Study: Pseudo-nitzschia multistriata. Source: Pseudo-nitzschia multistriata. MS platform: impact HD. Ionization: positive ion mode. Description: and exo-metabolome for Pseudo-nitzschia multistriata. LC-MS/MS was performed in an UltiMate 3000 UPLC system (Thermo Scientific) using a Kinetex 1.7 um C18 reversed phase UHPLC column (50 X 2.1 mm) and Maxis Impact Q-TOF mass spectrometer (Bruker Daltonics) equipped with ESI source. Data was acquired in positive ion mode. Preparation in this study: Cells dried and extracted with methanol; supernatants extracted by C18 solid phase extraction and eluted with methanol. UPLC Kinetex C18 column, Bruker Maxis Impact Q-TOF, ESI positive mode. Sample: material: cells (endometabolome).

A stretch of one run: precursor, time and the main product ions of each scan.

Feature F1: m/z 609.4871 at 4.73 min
m/z,rel. int.
107.0445,7
109.0249,7
109.0611,27
121.0627,4
123.0422,4
133.0656,7
137.0603,7
179.0791,6
305.2677,45
306.2725,12
411.3521,5
439.3552,3
457.3967,5
475.4085,31
476.4120,11
547.2686,26
548.2692,14
591.4758,4
607.2903,100

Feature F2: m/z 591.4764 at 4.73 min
m/z,rel. int.
109.0619,7
133.0650,10
145.0671,6
151.0411,8
159.0847,13
173.1035,7
187.0827,7
187.1202,6
189.1006,11
221.1292,9
309.3110,20
310.2946,98
311.2992,15
327.3212,37
357.3003,7
383.3228,9
397.3755,16
401.3310,14
402.3426,6
439.3843,13
457.3975,100
458.4009,46
459.3996,9
533.2537,39
534.2601,8
588.2313,14
589.2374,11
591.4756,33

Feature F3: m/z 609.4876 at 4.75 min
m/z,rel. int.
109.0611,76
119.0481,10
133.0659,13
135.0450,11
137.0613,13
145.0674,15
159.0854,16
161.0647,12
171.0867,11
173.0660,10
179.0775,14
187.0827,12
197.1041,10
201.1017,9
221.1292,10
305.2678,11
355.3252,10
357.3022,14
383.3209,27
411.3543,34
412.3579,12
439.3505,21
547.2683,33
548.2720,11
591.4768,30
592.4802,13
607.2916,100
609.4870,11

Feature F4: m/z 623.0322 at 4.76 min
m/z,rel. int.
289.9262,5
329.9435,4
331.9406,7
336.3124,13
351.9473,6
373.9537,3
393.9610,16
413.9683,12
415.9659,11
455.9803,13
457.9768,5
475.9880,18
477.9843,31
540.0028,82
541.0055,8
558.0145,26
566.4908,4
623.0319,100

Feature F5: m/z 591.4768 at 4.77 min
m/z,rel. int.
145.0667,6
147.0485,7
147.0836,6
151.0436,7
157.0669,6
159.0856,6
165.0598,7
171.0861,5
173.0632,6
187.0835,7
207.1120,5
305.2676,7
309.3091,10
310.2943,100
311.3003,11
327.3221,23
328.3270,6
357.3038,11
383.3249,10
411.3516,8
457.3988,15
458.4001,5
461.2272,5
533.2512,29
534.2588,12
573.4601,5
588.2325,10
591.4759,25

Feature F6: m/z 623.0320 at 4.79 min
m/z,rel. int.
289.9255,4
331.9401,8
336.3123,26
351.9489,6
353.9440,4
393.9607,14
413.9682,9
415.9653,11
455.9809,13
457.9788,5
475.9867,19
477.9839,29
540.0027,77
541.0074,10
548.4771,4
558.0152,23
566.4919,10
623.0327,100

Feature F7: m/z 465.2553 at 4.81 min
m/z,rel. int.
69.0216,4
83.0398,5
95.0411,5
97.0570,6
98.9428,24
119.0467,4
122.0561,5
123.0451,5
123.0798,7
124.0510,9
135.0833,6
136.9646,8
137.0250,6
149.1005,6
154.9781,100
177.0628,6
178.0652,5
179.0442,12
181.0594,4
207.1149,5
225.0204,5
237.2001,6
299.0483,5
311.2436,53
312.2450,15
313.2570,19
403.3465,5
463.2934,11

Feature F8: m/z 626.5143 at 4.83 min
m/z,rel. int.
109.0613,4
115.0474,6
121.0632,4
149.0630,4
268.1870,6
336.3133,79
337.3166,23
338.3253,5
362.3293,6
365.3061,5
397.2237,4
456.9866,6
477.9840,5
478.9815,7
479.9950,4
482.4283,6
524.4800,7
541.0081,14
542.0116,9
548.4757,8
549.4819,7
559.0222,8
566.4905,35
567.4955,14
623.0298,100
624.0344,46
624.4980,5
626.5146,81

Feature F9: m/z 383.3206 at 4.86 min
m/z,rel. int.
95.0420,3
97.0227,9
99.0045,3
109.0240,12
109.0620,4
121.0626,7
123.0425,9
123.0792,8
124.0503,4
133.0679,6
149.1003,6
157.0684,4
161.1008,3
165.1009,6
179.1153,4
211.1291,3
221.1283,3
273.1595,3
381.1599,100

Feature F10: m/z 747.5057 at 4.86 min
m/z,rel. int.
184.0453,100
493.2761,6
495.2858,3
747.5054,29

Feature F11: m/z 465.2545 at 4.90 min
m/z,rel. int.
95.0406,4
97.0587,8
98.9425,13
107.0457,8
109.0254,5
121.0634,6
123.0418,5
123.0771,8
124.0473,13
137.0269,7
139.0406,5
154.9787,100
165.0589,4
198.9383,5
219.1834,5
239.2166,5
299.0425,8
311.2432,33
312.2502,5
313.2576,13
314.2650,6
381.1623,6
418.3632,11
419.3622,5
444.3777,5
462.3967,10
463.2855,11
463.3971,5

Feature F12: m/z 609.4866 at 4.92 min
m/z,rel. int.
109.0607,9
121.0618,3
163.0802,12
173.0293,27
305.2685,8
357.2995,7
383.3207,4
439.3507,6
461.2235,4
547.2688,31
548.2700,17
591.4789,6
607.2913,100
609.4869,7

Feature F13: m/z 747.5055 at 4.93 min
m/z,rel. int.
184.0449,100
491.2555,12
497.3061,4
747.5048,61

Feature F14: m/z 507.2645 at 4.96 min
m/z,rel. int.
123.0017,3
123.0431,4
155.0737,4
176.9624,9
194.9763,100
195.9786,5
237.0894,3
249.0907,4
251.1050,4
257.2278,4
269.0190,3
311.2435,17
312.2468,4
313.2592,33
314.2624,10
341.2558,9
413.1972,3
431.2118,3
505.2455,11
505.3220,5
507.2642,9

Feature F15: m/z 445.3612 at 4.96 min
m/z,rel. int.
97.0202,4
102.0853,3
123.0054,3
142.9048,19
151.0414,4
235.1105,3
237.0835,4
237.1262,4
363.2342,7
364.2393,3
443.1975,100
443.3256,8

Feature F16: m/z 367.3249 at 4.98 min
m/z,rel. int.
79.0077,21
81.0249,32
91.0103,16
93.0276,28
95.0435,60
105.0285,53
107.0460,50
109.0613,37
119.0465,27
121.0628,49
123.0791,41
131.0493,20
133.0651,53
135.0815,68
137.0987,19
145.0681,37
147.0830,100
149.1001,41
159.0857,44
161.1016,97
163.1189,36
173.1039,19
175.1190,51
187.1212,22
189.1363,24
215.1549,21
229.1716,18
367.3249,32

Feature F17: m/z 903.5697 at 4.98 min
m/z,rel. int.
503.2409,12
504.2451,5
521.2479,8
537.2448,14
538.2521,42
539.2563,12
565.2401,32
566.2482,16
567.2485,3
581.2766,10
582.2729,5
606.2462,6
607.2545,16
608.2574,13
624.2571,11
625.2648,100
626.2691,39
627.2729,5
799.5564,4
885.5541,26
886.5626,15
887.5674,7
901.5530,3
903.5687,78

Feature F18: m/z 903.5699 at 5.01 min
m/z,rel. int.
503.2412,15
504.2462,6
521.2534,10
537.2471,16
538.2538,38
539.2584,13
565.2415,35
566.2460,18
581.2756,11
582.2789,4
606.2441,4
607.2549,22
608.2630,9
624.2561,12
625.2655,100
626.2706,37
627.2723,7
799.5526,3
883.5457,3
885.5599,25
886.5628,19
887.5671,5
901.5510,5
903.5711,85

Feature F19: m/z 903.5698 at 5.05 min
m/z,rel. int.
503.2388,14
504.2402,4
521.2488,6
537.2450,19
538.2533,35
539.2564,12
565.2425,31
566.2455,15
567.2453,4
581.2736,11
582.2806,5
593.2739,5
594.2756,3
606.2484,5
607.2562,18
608.2571,8
624.2591,8
625.2644,100
626.2698,36
627.2729,9
799.5537,4
885.5579,30
886.5634,17
887.5613,4
899.5012,6
900.5054,22
901.5064,12
903.5704,85

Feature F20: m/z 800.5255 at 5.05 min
m/z,rel. int.
86.0519,11
146.9480,57
164.9603,7
184.0453,75
185.0519,4
311.2431,12
439.2150,6
474.1577,3
475.1642,4
487.2218,6
524.2007,8
593.2733,8
595.4713,20
596.4761,10
617.4541,100
618.4583,47
619.4611,10
741.4500,50
742.4549,25
743.4505,4
800.5272,54

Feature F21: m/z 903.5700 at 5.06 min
m/z,rel. int.
503.2384,12
504.2423,4
521.2507,8
537.2467,17
538.2535,36
539.2579,13
565.2426,33
566.2466,14
581.2741,11
582.2787,4
593.2705,3
606.2474,5
607.2534,19
608.2559,6
624.2578,9
625.2657,100
626.2685,38
627.2714,8
799.5554,4
885.5575,24
886.5624,15
887.5680,5
899.5032,5
900.5051,15
901.5094,8
903.5695,85

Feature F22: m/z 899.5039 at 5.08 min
m/z,rel. int.
503.2399,11
521.2488,7
537.2447,15
538.2537,34
539.2587,7
565.2419,34
566.2463,10
581.2747,11
593.2736,3
606.2460,5
607.2559,17
608.2585,4
624.2574,9
625.2659,100
626.2694,26
799.5568,3
885.5586,27
886.5629,12
899.5024,34

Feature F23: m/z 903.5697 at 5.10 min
m/z,rel. int.
503.2393,14
504.2445,4
521.2500,8
522.2535,3
537.2465,18
538.2535,36
539.2572,12
565.2426,35
566.2463,14
567.2486,3
581.2744,12
582.2776,4
606.2457,5
607.2545,19
608.2593,8
624.2584,9
625.2654,100
626.2692,40
627.2713,8
799.5560,3
885.5585,26
886.5625,14
887.5655,4
900.5078,5
903.5703,84

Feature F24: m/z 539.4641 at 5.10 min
m/z,rel. int.
81.0243,5
85.0564,4
95.0430,10
97.0593,6
109.0617,5
121.0639,8
123.0792,8
135.0822,9
211.1805,6
219.1864,5
229.1931,5
237.1981,11
238.2056,3
282.2617,13
283.2644,3
285.2244,100
286.2285,19
299.2909,4
311.2434,80
312.2471,20
521.4520,19
522.4561,6

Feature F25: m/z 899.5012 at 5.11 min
m/z,rel. int.
503.2399,12
504.2440,4
521.2506,8
537.2466,17
538.2541,36
539.2601,6
565.2437,37
566.2466,11
581.2739,12
606.2463,6
607.2546,19
608.2606,4
624.2587,9
625.2662,100
626.2700,23
799.5545,4
885.5613,28
886.5646,10
899.5028,23

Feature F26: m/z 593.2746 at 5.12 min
m/z,rel. int.
122.0584,2
124.0537,2
145.0666,2
149.0950,1
166.0693,4
184.0462,1
310.2970,7
311.2997,2
327.3227,2
385.2828,6
387.2911,2
429.3129,5
430.3166,2
447.2071,1
460.2141,4
461.2336,2
487.2408,2
492.2495,2
505.2199,3
506.2181,1
517.3709,2
533.2511,28
534.2533,8
565.2760,3
565.9143,1
591.2570,3
591.4771,2
593.2748,100

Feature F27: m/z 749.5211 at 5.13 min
m/z,rel. int.
184.0453,36
237.1988,1
311.2434,4
312.2463,1
473.3057,2
495.2879,25
496.2916,8
749.5216,100

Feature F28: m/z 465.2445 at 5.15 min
m/z,rel. int.
154.9783,24
311.2448,7
313.2551,3
385.2833,100
386.2864,25
387.2875,4

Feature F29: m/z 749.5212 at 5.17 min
m/z,rel. int.
184.0451,100
185.0481,4
495.2901,6
497.2990,3
749.5219,68

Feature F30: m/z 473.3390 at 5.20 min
m/z,rel. int.
137.0214,3
166.0640,3
177.0587,3
197.0495,4
219.0716,2
223.0698,4
251.0264,57
252.0324,2
298.0899,2
307.0935,47
308.0979,7
313.2589,17
363.1606,37
364.1654,4
419.2271,3
470.3261,2
471.3185,3
471.3506,2
473.3381,100
